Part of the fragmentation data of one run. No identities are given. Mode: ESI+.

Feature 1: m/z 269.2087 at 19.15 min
ProductMz:
70.027 84.080 84.119 102.091 107.084 112.902 114.961 123.007 135.868 184.118 195.069 239.175 266.725 269.212
I(rel):
0.23 1.00 0.07 0.74 0.85 0.29 0.18 0.25 0.21 0.10 0.22 0.36 0.11 0.50

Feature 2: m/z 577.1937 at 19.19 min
ProductMz:
90.977 148.071 217.082 260.888 288.154 305.172 309.086 313.018 359.071 407.308 442.805 505.327 531.309 577.193
I(rel):
0.37 0.14 0.14 0.15 0.21 0.16 0.15 0.24 0.17 0.36 0.19 0.27 0.22 1.00

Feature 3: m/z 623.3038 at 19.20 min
ProductMz:
82.072 288.130 301.019 358.883 361.832 362.178 362.923 402.151 418.870 487.331 578.624 582.283 593.929 623.302
I(rel):
0.06 0.05 0.08 0.04 0.05 0.06 0.09 0.11 0.06 0.08 0.04 0.05 0.08 1.00

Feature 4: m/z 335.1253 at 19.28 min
ProductMz:
69.042 91.055 121.100 145.099 150.026 166.834 184.889 270.239 277.139 284.285 287.278 293.189 305.169 335.129
I(rel):
0.22 0.86 0.27 0.17 0.15 0.20 0.24 0.12 0.21 0.06 0.13 0.23 0.22 1.00

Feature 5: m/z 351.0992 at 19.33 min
ProductMz:
80.949 86.098 118.922 122.846 137.096 149.058 165.087 179.100 193.051 217.158 218.173 237.109 305.208 319.222
I(rel):
0.46 0.36 0.89 0.22 0.98 0.55 0.26 0.74 0.63 1.00 0.72 0.44 0.56 0.30

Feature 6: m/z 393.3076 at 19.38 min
ProductMz:
71.083 90.978 123.078 126.051 155.087 169.015 263.159 268.262 277.213 290.246 291.260 335.301 336.306 365.208
I(rel):
0.16 0.18 0.11 0.14 0.12 0.11 0.11 0.20 0.12 0.53 0.16 1.00 0.31 0.22

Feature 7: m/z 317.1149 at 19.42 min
ProductMz:
67.053 160.991 164.930 164.955 177.967 190.772 190.892 204.981 233.954 237.146 239.179 241.861 284.119 314.943
I(rel):
0.88 0.82 0.70 0.11 0.75 0.06 0.12 1.00 0.44 0.24 0.13 0.13 0.20 0.12

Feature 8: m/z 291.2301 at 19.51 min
ProductMz:
90.975 103.996 135.115 135.139 149.023 149.129 160.131 207.030 220.129 233.109 233.175 260.325
I(rel):
0.61 0.13 0.55 0.07 0.23 0.25 0.40 1.00 0.05 0.73 0.06 0.06

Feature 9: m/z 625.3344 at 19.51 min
ProductMz:
158.963 216.922 226.947 228.941 301.137 313.897 347.125 349.139 412.812 455.072 489.034 490.055 493.168 625.337
I(rel):
0.12 0.11 0.12 0.09 0.08 0.08 0.09 0.10 0.11 0.10 0.08 0.08 0.08 1.00

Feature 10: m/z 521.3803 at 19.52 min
ProductMz:
80.948 81.029 125.057 162.104 185.074 194.932 195.137 327.247 342.206 349.233 377.264 413.886 480.203 521.376
I(rel):
0.24 0.18 0.26 0.47 0.26 0.12 0.15 0.24 0.47 0.15 0.15 0.13 0.13 1.00

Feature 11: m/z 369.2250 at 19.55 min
ProductMz:
90.976 175.147 178.924 212.992 239.924 242.053 266.999 268.259 269.277 301.141 310.306 354.341 360.214 369.224
I(rel):
0.19 0.06 0.03 0.04 0.04 0.04 0.09 0.17 0.07 0.20 0.29 0.03 0.04 1.00

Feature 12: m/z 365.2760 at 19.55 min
ProductMz:
64.977 126.051 127.052 145.011 157.083 201.039 233.071 244.101 262.214 263.221 277.203 283.131 293.170 307.270
I(rel):
0.21 1.00 0.44 0.26 0.30 0.39 0.27 0.31 0.36 0.56 0.26 0.22 0.40 0.65

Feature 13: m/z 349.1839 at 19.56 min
ProductMz:
85.065 99.082 121.066 125.056 142.122 151.091 230.147 230.165 237.145 280.967 283.078 291.228 333.236 349.182
I(rel):
0.37 0.22 0.27 0.12 0.02 0.13 0.09 0.03 0.07 0.03 0.04 0.16 0.06 1.00

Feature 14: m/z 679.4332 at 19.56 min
ProductMz:
89.057 280.891 302.760 340.297 400.195 462.992 478.173 503.103 533.231 567.831 607.355 636.737 651.131 679.431
I(rel):
0.12 0.02 0.03 0.03 0.10 0.03 0.07 0.03 0.04 0.05 0.04 0.09 0.02 1.00

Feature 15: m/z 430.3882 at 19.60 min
ProductMz:
81.018 86.030 90.977 95.084 125.098 158.963 216.921 226.955 301.140 311.295 312.298 395.253 396.271 430.388
I(rel):
0.05 0.03 0.27 0.04 0.04 0.04 0.03 0.10 0.03 1.00 0.31 0.03 0.03 0.30

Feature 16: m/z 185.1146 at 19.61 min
ProductMz:
60.938 84.029 84.958 93.058 98.961 100.955 101.951 101.964 130.158 131.161 153.021 153.101 153.123
I(rel):
0.02 0.08 0.16 0.37 0.61 0.53 0.08 0.20 1.00 0.21 0.16 0.13 0.02

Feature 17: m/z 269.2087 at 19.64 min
ProductMz:
67.052 69.068 90.054 109.101 135.115 169.046 193.103 196.203 196.239 205.096 225.014 225.163 238.159 269.211
I(rel):
0.16 0.27 0.20 0.28 0.12 0.13 0.12 0.22 0.03 0.06 0.05 0.09 0.19 1.00

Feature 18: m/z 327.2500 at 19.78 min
ProductMz:
85.995 86.094 101.058 113.070 154.971 180.013 181.085 226.218 233.034 250.172 277.092 310.200 325.004 327.250
I(rel):
0.03 0.05 0.06 0.04 0.04 0.03 0.10 0.10 0.03 0.03 0.03 0.03 0.03 1.00

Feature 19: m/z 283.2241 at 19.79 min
ProductMz:
80.947 80.966 122.083 123.079 123.110 148.002 148.830 167.067 168.031 168.080 173.043 180.101 180.141 283.225
I(rel):
0.32 0.06 0.16 0.32 0.03 0.35 0.02 0.47 0.51 0.04 0.30 0.42 0.03 1.00

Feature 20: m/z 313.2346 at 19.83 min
ProductMz:
61.088 139.076 146.909 162.142 224.099 224.138 226.216 235.124 240.240 240.284 247.089 247.126 298.674 313.234
I(rel):
0.04 0.03 0.08 0.01 0.08 0.01 0.07 0.13 0.11 0.01 0.13 0.01 0.02 1.00

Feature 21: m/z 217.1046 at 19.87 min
ProductMz:
80.946 93.057 93.099 103.000 106.073 106.125 148.982 217.105
I(rel):
0.39 0.48 0.04 0.17 0.49 0.04 0.04 1.00

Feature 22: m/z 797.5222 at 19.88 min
ProductMz:
195.005 218.075 256.059 375.216 377.220 412.221 442.857 468.887 519.167 697.324 718.513 723.541 740.319 797.521
I(rel):
0.02 0.03 0.02 0.01 0.02 0.01 0.02 0.02 0.02 0.01 0.01 0.02 0.01 1.00

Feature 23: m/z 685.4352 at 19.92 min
ProductMz:
89.057 90.976 184.070 185.081 227.201 288.922 289.926 387.110 414.866 528.978 612.174 621.365 658.380 685.433
I(rel):
0.04 0.05 0.04 0.03 0.06 0.09 0.03 0.03 0.06 0.04 0.03 0.03 0.03 1.00

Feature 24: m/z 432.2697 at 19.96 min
ProductMz:
71.085 90.978 133.088 269.132 269.926 279.193 305.253 313.205 343.210 358.275 364.187 395.274 415.249 432.270
I(rel):
0.02 0.03 0.04 0.03 0.02 0.01 0.02 0.01 0.02 0.02 0.02 0.02 0.02 1.00

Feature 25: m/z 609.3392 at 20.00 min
ProductMz:
81.032 90.978 104.104 130.158 227.201 280.889 311.124 415.254 463.298 473.026 564.345 578.305 594.417 609.339
I(rel):
0.01 0.01 0.01 0.01 0.02 0.01 0.01 0.01 0.01 0.01 0.02 0.01 0.01 1.00

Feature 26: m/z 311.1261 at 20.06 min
ProductMz:
60.079 71.084 90.975 142.939 146.909 155.016 158.103 178.077 237.143 253.105 253.192 256.076 271.171 311.124
I(rel):
0.17 0.11 0.06 1.00 0.08 0.11 0.12 0.08 0.07 0.08 0.06 0.07 0.07 0.09

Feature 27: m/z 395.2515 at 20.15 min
ProductMz:
80.945 179.143 182.035 228.122 231.840 269.095 307.757 337.942 353.183 395.251
I(rel):
0.04 0.04 0.03 0.03 0.06 0.02 0.01 0.02 0.03 1.00

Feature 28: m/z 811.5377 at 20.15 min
ProductMz:
90.973 184.071 195.024 207.997 229.101 309.274 557.131 560.976 661.230 677.077 743.601 743.928 797.603 811.538
I(rel):
0.01 0.02 0.01 0.01 0.01 0.01 0.01 0.01 0.01 0.01 0.01 0.01 0.01 1.00

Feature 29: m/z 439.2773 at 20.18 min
ProductMz:
85.029 109.024 189.014 246.856 270.226 315.225 319.185 367.793 439.277
I(rel):
0.01 0.01 0.01 0.01 0.01 0.01 0.01 0.01 1.00

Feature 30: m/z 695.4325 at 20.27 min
ProductMz:
73.065 133.083 151.148 226.949 276.152 288.920 410.184 453.297 522.844 559.997 612.581 651.395 664.401 695.431
I(rel):
0.02 0.02 0.01 0.02 0.01 0.02 0.01 0.01 0.01 0.01 0.01 0.01 0.01 1.00

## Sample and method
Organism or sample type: Homo sapiens
Acquired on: 6540 Q-TOF LC/MS
Study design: Human MAIT cells from healthy donors were stimulated for 16 h with cytokines (IL-12/IL-18), anti-CD3/CD28 antibodies or both, and compared with unstimulated cells. The study asks how TCR-dependent and TCR-independent stimulation change the intracellular metabolome.
Time: 16 h
Treatment: unstimulated control
Material: MAIT cells (CD161+ TCR Va7.2+), intracellular extract
Dataset: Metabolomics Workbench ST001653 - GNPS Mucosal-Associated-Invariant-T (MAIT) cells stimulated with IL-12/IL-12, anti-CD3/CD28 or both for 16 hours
